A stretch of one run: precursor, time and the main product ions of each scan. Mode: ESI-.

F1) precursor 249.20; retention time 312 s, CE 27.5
205.10 100
231.15 18
151.09 5
229.20 2

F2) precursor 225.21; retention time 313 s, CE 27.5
225.20 100
207.11 7
81.09 1

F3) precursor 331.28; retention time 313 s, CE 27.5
313.30 100
314.23 23
331.26 5

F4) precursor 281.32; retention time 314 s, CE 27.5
263.31 100
281.33 77
264.22 30
237.16 8
255.54 7
94.69 7
248.32 6
265.93 5
88.01 4
261.26 4
235.29 3
251.06 3
183.08 3
127.25 2

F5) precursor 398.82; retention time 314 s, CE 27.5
370.17 100
355.21 76
380.30 75
354.22 63
324.20 60
285.08 55
331.36 48
335.28 42
371.21 40
257.07 27
281.25 23
381.37 23
327.29 18
336.29 17

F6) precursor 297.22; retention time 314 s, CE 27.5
183.02 100
183.96 98
253.20 75
297.15 36
139.13 14
155.14 13
254.26 12
279.26 10
233.20 10
184.93 7
169.87 7
225.09 5
196.99 4
198.10 4

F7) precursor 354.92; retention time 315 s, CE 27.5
297.18 100
311.20 94
327.18 70
334.19 54
337.19 51
293.27 49
328.25 43
336.45 40
148.90 34
309.42 30
310.28 28
322.62 24
205.23 21
318.07 17

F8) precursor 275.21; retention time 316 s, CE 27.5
231.23 100
177.14 12
257.16 7

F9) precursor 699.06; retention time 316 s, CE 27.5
681.61 100
654.05 92
643.66 80
699.27 57
684.73 52
638.77 50
679.48 50
251.26 45
281.08 45
536.37 45
665.73 44
436.05 42
537.17 40
311.31 39

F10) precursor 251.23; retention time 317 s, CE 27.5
233.17 100
251.16 15
234.29 14
231.03 3

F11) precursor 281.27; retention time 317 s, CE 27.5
263.13 100
281.35 54
264.30 28
135.10 17
245.15 5
97.23 5
124.99 4
128.40 3

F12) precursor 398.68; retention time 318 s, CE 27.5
371.28 100
331.34 94
370.27 86
365.39 56
379.58 50
381.21 42
340.49 41
354.33 39
380.25 37
355.38 32
342.11 31
384.44 29
338.31 26
323.69 22

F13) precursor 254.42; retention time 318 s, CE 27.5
254.44 100
234.51 41
238.04 39
197.19 16
233.57 9
235.42 8
211.08 6
239.02 4
183.22 3
209.13 2
180.95 2
226.30 2
112.93 1
225.22 1

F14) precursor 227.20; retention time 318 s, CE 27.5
227.13 100
209.04 2
209.95 1

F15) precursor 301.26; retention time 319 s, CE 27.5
257.21 100
203.08 5
283.24 3

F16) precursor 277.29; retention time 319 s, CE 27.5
233.21 100
259.14 32
234.16 13
260.22 5
257.32 4
275.17 3
179.22 3
191.15 2

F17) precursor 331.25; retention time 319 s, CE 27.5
313.36 100
314.40 19
331.28 5

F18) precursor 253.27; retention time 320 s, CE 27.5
253.19 100
235.14 23
236.06 5
82.99 1
94.97 1
217.27 1
127.12 1

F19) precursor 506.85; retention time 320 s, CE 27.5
279.34 100
488.27 11
361.36 11
477.40 11
478.21 9
505.34 9
462.97 9
366.34 8
227.01 8
365.36 8
476.40 8
389.47 8
297.43 6
489.52 6

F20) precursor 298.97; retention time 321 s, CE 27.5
253.22 100
281.20 99
280.13 16
282.30 12
255.24 11
226.07 10
263.49 9
267.13 8
284.00 8
225.34 7
162.93 7
251.08 6
283.00 6
268.21 6

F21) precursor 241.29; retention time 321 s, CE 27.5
241.22 100
223.12 7
224.33 2
225.22 1

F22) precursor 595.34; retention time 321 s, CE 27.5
279.23 100
415.18 71
315.05 47
241.08 41
280.26 19
416.38 12
315.99 4
242.09 3
223.02 2

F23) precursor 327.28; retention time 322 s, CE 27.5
283.21 100
191.18 9
229.26 2

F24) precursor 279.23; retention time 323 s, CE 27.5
261.21 100
262.27 13
259.23 7
243.23 3

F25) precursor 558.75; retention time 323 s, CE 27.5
427.41 100
508.46 6
515.40 2
329.25 2
539.28 2

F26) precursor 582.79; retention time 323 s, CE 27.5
279.26 100
280.27 10

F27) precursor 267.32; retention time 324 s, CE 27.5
267.27 100
249.29 59
250.34 10
248.28 8
222.45 5
235.51 4
231.23 3
210.27 3
247.30 2
81.01 2
231.99 2
95.13 1
220.89 1
155.01 1

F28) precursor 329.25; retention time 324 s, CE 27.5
285.20 100
231.12 7
311.30 4
251.23 3

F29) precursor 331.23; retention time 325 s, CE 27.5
286.28 100
313.29 72
314.22 17
285.56 11
287.42 10
312.53 8
232.21 6
331.27 4
231.21 3
252.14 2

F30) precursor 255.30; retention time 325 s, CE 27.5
255.15 100
237.16 12
238.28 4
225.09 1

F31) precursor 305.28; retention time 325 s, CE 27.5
261.25 100
287.18 36
285.29 6
303.27 6
207.12 5
262.32 4
288.25 4

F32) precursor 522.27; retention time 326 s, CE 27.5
435.29 100
436.22 8
417.28 2

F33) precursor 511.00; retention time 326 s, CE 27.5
282.37 100
281.23 75
227.08 69
283.30 53
423.43 35
255.48 26
424.22 26
510.86 22
390.52 16
496.28 13
448.93 12
205.92 12
440.63 12
153.03 11

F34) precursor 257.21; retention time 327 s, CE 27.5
257.23 100
238.17 96

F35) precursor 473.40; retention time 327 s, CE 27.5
473.31 100
457.29 71
458.35 57
205.08 56
267.02 15
443.27 12
206.09 10
459.45 7
444.34 5
416.30 2
401.25 2
417.20 2
268.06 2

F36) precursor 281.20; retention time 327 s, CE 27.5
263.28 100
281.19 82
264.21 18
149.19 4
96.95 4
111.23 3
235.00 3
82.65 2

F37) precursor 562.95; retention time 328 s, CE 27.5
429.49 100
544.70 60
427.54 57
430.55 55
428.56 49
519.57 39
325.48 35
297.48 24
545.52 19
350.94 18
352.48 18
293.36 17
477.00 17
449.73 16

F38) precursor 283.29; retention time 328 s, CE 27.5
264.24 100
265.39 25
283.33 24
262.25 15
222.41 9
247.11 5
125.13 4
169.09 3

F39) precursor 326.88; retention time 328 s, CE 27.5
309.27 100
281.14 19
184.07 10
184.97 10
311.23 9
307.90 8
327.15 7
295.58 7
283.35 6
298.19 6
310.32 5
183.07 4
299.24 3
286.34 3

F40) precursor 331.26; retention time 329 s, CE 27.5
313.25 100
314.30 23
287.33 18
331.30 5
233.29 3

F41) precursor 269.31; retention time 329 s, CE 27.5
269.24 100
251.32 44
252.36 9
225.47 2
235.87 1

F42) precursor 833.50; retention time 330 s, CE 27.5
553.28 100
391.19 53
255.27 41
699.66 30
571.31 23
577.33 23
240.97 21
279.25 20
741.68 19
554.40 19
297.03 16
700.72 13
392.31 12
742.69 11

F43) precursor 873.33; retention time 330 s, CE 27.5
741.74 100
726.66 58
752.78 9
407.32 8
571.34 7
811.64 6
595.42 6
813.70 3
812.59 2
797.64 2
854.88 2

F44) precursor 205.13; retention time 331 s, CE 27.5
205.12 100
189.10 4
190.14 1

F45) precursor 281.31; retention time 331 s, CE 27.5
263.15 100
281.27 32
264.23 22
237.33 3

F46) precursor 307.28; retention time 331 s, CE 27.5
289.27 100
290.33 24
287.30 7
279.00 3
307.00 2

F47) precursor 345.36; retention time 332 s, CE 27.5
313.27 100
314.22 23
331.27 5

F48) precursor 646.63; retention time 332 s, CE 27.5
390.47 100
616.67 95
627.57 88
365.38 59
628.66 43
364.43 39
615.91 33
617.63 32
614.61 32
391.40 30
392.39 25
366.44 22
263.23 21
406.42 21

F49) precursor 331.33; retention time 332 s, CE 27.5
313.35 100
314.26 15
331.29 4

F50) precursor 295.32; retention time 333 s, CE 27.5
277.24 100
295.13 59
267.15 30
237.16 21
278.19 19
291.31 17
236.22 13
266.22 10
197.32 9
222.21 8
188.86 7
196.71 7
280.05 7
251.26 7

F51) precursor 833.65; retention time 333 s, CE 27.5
553.33 100
391.16 72
255.21 49
699.72 43
742.72 35
741.64 34
700.71 33
577.38 30
279.20 24
554.24 23
701.62 21
392.48 19
571.27 19
241.08 16

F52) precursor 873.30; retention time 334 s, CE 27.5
741.62 100
726.72 19
811.71 5
812.76 3
752.41 3
797.70 2

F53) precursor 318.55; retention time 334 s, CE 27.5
298.59 100
297.78 21
299.52 14
303.27 4
304.24 3
269.79 2

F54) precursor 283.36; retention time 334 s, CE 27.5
265.12 100
283.24 69
266.16 9
133.09 7
227.25 6
264.12 6
173.85 4
266.96 2
251.99 2

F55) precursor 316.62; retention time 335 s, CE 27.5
297.52 100
296.56 10
283.35 6

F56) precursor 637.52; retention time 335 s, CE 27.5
317.48 100
318.60 85
505.36 82
506.48 30
588.50 22
355.34 12
396.48 11
589.42 8
295.23 7
606.89 6
637.39 6
380.53 5
604.80 5
397.47 5

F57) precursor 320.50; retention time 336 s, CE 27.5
299.56 100
298.87 14
275.23 5
320.28 4
202.74 2

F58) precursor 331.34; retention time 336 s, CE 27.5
313.26 100
314.29 22
331.27 5

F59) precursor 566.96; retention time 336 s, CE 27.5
522.37 100
523.63 34
549.42 32
547.28 31
477.40 19
539.62 17
566.72 14
295.13 11
503.68 10
315.53 8
565.03 8
339.44 7
550.47 7
439.90 7

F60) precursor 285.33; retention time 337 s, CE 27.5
266.14 100
285.38 21
267.29 7
200.11 5

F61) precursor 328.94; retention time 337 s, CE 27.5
283.28 100
311.24 87
310.22 8
285.23 6
312.34 5
329.24 4
307.29 4
297.35 3
325.39 3
313.38 2
293.16 2
308.97 2

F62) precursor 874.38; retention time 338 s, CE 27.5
726.62 100
741.70 27
742.73 13
752.59 13
712.60 6
811.65 5

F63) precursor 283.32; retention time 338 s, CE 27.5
283.36 100
265.27 96
266.18 13

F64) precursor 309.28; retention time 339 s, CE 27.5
291.26 100
265.17 22
253.69 12
281.34 10
309.22 8
292.22 8
276.79 7
273.37 7
295.21 7
183.34 6
229.05 6
97.04 4
98.16 3
249.92 3

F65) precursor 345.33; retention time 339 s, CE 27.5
313.24 100
314.30 16
331.25 4

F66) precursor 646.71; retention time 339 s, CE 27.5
390.39 100
616.70 91
627.63 77
365.45 58
628.62 43
364.38 40
614.74 37
617.77 36
615.86 33
391.40 26
392.46 26
263.26 22
406.48 21
366.40 18

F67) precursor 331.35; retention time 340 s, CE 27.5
313.28 100
314.27 19
331.27 4

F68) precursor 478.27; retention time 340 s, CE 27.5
281.21 100

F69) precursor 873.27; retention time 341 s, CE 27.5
741.72 100
726.64 13
811.61 3
752.63 3
812.70 2

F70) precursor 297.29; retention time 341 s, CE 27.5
279.22 100
297.35 48
282.11 37
281.03 32
182.97 22
278.36 22
294.42 20
280.30 14
184.07 11
264.35 10
226.21 9
265.23 7
266.49 7
197.07 7

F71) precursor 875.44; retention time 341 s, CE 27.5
726.67 100
727.61 45
741.71 44
742.74 22
743.76 11
752.61 10
753.62 9
811.75 6
712.62 4
713.60 3
797.65 2

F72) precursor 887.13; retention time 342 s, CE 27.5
738.74 100
826.63 94
824.56 91
765.60 83
764.52 59
823.64 57
739.60 48
825.62 43
827.62 33
850.74 19
605.59 19
828.78 18
766.70 18
808.57 17

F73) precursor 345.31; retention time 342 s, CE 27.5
313.23 100
314.25 18
331.29 4

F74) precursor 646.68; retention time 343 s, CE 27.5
616.73 100
390.35 95
627.62 72
365.43 55
628.58 46
614.73 41
617.74 40
364.36 31
392.47 26
391.42 24
615.74 20
366.40 19
629.58 16
263.23 15

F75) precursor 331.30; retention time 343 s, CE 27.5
313.28 100
314.27 21
331.20 5

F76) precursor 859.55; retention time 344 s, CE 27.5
579.31 100
712.53 76
281.23 74
417.20 61
797.62 59
798.69 36
577.27 27
580.37 23
279.25 20
418.37 19
597.36 18
799.79 17
738.67 16
296.97 15

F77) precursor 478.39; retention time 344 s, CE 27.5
281.23 100
282.29 9

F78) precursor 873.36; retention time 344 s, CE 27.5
741.66 100
726.61 21
811.81 4
752.72 3

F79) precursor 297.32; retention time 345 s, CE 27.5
279.41 100
182.99 56
278.71 51
297.20 51
282.12 50
281.14 49
255.18 37
280.36 28
184.08 28
294.35 24
253.25 22
197.05 21
228.36 20
197.97 16

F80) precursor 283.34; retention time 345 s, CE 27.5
265.29 100
283.29 68
266.13 31
174.08 24
239.24 16
199.21 15
200.12 9
187.11 8
254.39 7
211.14 7
238.39 6
240.19 6
135.11 6
189.29 6

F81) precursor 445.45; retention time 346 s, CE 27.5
313.27 100
415.34 35
314.36 19
427.37 13
416.47 10
191.00 10
295.26 5
428.32 5
331.27 4

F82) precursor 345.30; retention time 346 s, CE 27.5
313.22 100
314.26 23
331.32 6

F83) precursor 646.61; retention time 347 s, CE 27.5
390.38 100
616.71 96
627.61 84
365.48 52
628.57 43
614.65 39
617.72 38
364.42 32
392.47 29
391.49 27
615.66 25
366.48 22
406.46 21
263.27 20

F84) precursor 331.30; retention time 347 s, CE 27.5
313.34 100
314.30 16
331.32 4

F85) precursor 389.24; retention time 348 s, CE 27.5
297.17 100
315.15 82
271.30 3

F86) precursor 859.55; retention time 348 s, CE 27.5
579.34 100
281.31 70
797.69 69
417.25 60
712.57 54
798.75 31
577.35 27
580.50 24
799.74 24
597.44 21
279.22 19
297.14 16
418.35 15
578.59 12

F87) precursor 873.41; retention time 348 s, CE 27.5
741.64 100
726.57 88
752.68 12
811.72 8
567.28 4
810.54 2
796.15 2
405.36 2

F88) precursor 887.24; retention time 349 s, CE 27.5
824.61 100
765.52 53
826.63 47
823.58 44
827.75 35
739.72 34
739.06 32
825.61 31
764.38 18
738.29 16
809.49 14
810.77 12
814.09 12
766.45 9

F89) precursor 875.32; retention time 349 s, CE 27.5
726.64 100
741.69 47
727.65 44
742.74 25
743.73 11
752.69 11
753.62 10
712.60 5
812.60 4
811.67 4
797.60 3
739.50 2
713.53 2

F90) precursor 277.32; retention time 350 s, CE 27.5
233.25 100
259.17 29
234.25 8
179.14 6
260.22 5
257.30 5
275.29 3

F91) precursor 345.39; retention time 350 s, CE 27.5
313.30 100
314.26 21
331.28 5

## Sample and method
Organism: Rattus norvegicus
Instrument: Thermo Q Exactive Orbitrap
Study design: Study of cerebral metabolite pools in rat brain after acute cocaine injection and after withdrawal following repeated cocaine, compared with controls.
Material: brain tissue
Method: negative mode, reversed phase C18-PFP
Sample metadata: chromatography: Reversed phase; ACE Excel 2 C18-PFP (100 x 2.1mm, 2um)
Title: Cocaine administration and withdrawal
